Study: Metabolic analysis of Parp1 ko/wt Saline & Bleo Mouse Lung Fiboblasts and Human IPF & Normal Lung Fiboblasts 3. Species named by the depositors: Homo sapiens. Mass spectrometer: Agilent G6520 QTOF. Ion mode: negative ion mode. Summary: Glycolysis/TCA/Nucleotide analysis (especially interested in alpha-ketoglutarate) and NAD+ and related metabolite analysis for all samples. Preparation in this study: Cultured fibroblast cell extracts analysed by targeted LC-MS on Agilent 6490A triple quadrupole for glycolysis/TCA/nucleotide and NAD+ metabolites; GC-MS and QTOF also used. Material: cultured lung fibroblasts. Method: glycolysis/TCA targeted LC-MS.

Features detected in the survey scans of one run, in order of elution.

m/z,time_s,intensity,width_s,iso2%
555.064,108,5.4e2,17,-
501.086,109,1.3e3,11,-
461.290,109,1.2e3,11,-
505.051,109,1.1e3,16,-
434.076,109,1.0e3,10,-
521.079,109,9.0e2,9,-
205.159,109,8.9e2,11,-
573.473,109,8.5e2,8,-
569.112,109,6.3e2,7,-
463.303,109,6.0e2,13,-
725.530,109,6.0e2,12,-
557.061,109,5.6e2,10,-
522.087,109,5.5e2,7,-
491.001,109,5.3e2,9,-
219.174,109,5.3e2,7,-
449.065,110,1.2e3,13,-
432.032,110,1.0e3,13,-
797.540,110,8.7e2,9,-
803.158,110,8.7e2,14,50
582.099,110,8.1e2,15,-
118.965,110,8.1e2,21,-
874.178,110,7.8e2,21,-
242.176,110,7.5e2,14,-
349.051,110,6.5e2,13,-
416.980,110,6.4e2,13,-
391.262,110,5.5e2,5,-
583.100,110,5.4e2,11,-
507.074,111,1.3e3,15,-
358.011,111,1.2e3,9,-
415.089,111,1.2e3,14,-
473.216,111,1.1e3,12,-
206.998,111,9.7e2,15,-
435.064,111,8.5e2,11,-
147.029,111,8.4e2,13,-
815.540,111,7.2e2,12,-
167.156,111,6.5e2,17,-
858.969,111,6.2e2,27,-
132.981,111,5.7e2,8,-
387.272,111,5.7e2,7,-
796.021,112,1.2e3,62,-
822.569,112,9.0e2,33,-
225.162,112,8.4e2,16,-
349.056,112,7.5e2,12,-
802.555,112,7.3e2,31,-
253.076,112,6.7e2,11,-
852.597,112,5.5e2,17,-
850.590,112,5.3e2,17,-
742.504,113,1.3e3,22,-
169.038,113,1.0e3,15,-
824.576,113,9.9e2,15,90
804.576,113,8.1e2,16,-
206.995,113,7.8e2,9,-
892.606,114,8.5e2,13,-
776.560,114,7.7e2,9,-
709.942,114,6.9e2,36,-
727.545,114,6.0e2,24,-
718.534,114,6.0e2,19,-
716.522,115,1.0e3,18,-
528.287,115,8.1e2,11,-
286.103,115,7.3e2,14,-
358.007,115,7.1e2,8,-
603.961,115,6.9e2,11,-
848.588,115,6.7e2,14,-
480.307,116,1.1e3,12,-
738.506,116,8.3e2,10,-
347.006,116,7.7e2,14,-
738.493,117,1.0e3,9,-
552.325,117,9.3e2,8,-
508.339,117,8.5e2,7,-
1093.231,117,6.4e2,34,-
584.361,118,1.1e3,8,-
737.531,118,1.1e3,12,-
1091.242,118,1.1e3,34,-
602.343,118,1.1e3,11,41
1176.233,118,1.0e3,39,-
1089.239,118,8.9e2,25,-
763.555,118,8.7e2,8,-
847.610,118,7.4e2,13,-
253.084,118,6.6e2,13,-
561.332,118,5.7e2,11,-
651.498,118,5.4e2,7,-
739.520,118,5.3e2,9,-
1080.007,118,5.2e2,22,-
778.560,119,1.0e3,13,-
201.038,119,5.3e2,9,-
681.576,120,7.6e2,11,-
596.518,120,5.6e2,8,-
177.040,121,1.1e3,34,-
253.214,121,8.2e2,4,-
1092.235,122,9.6e2,20,-
481.217,122,8.6e2,23,-
1090.243,122,8.3e2,35,-
185.149,122,5.3e2,5,-
480.225,122,5.2e2,16,-
305.020,123,9.1e2,16,-
856.986,123,8.9e2,6,-
271.085,123,8.2e2,43,-
683.585,123,6.8e2,21,-
680.570,125,1.1e3,16,-
301.031,125,6.0e2,12,-
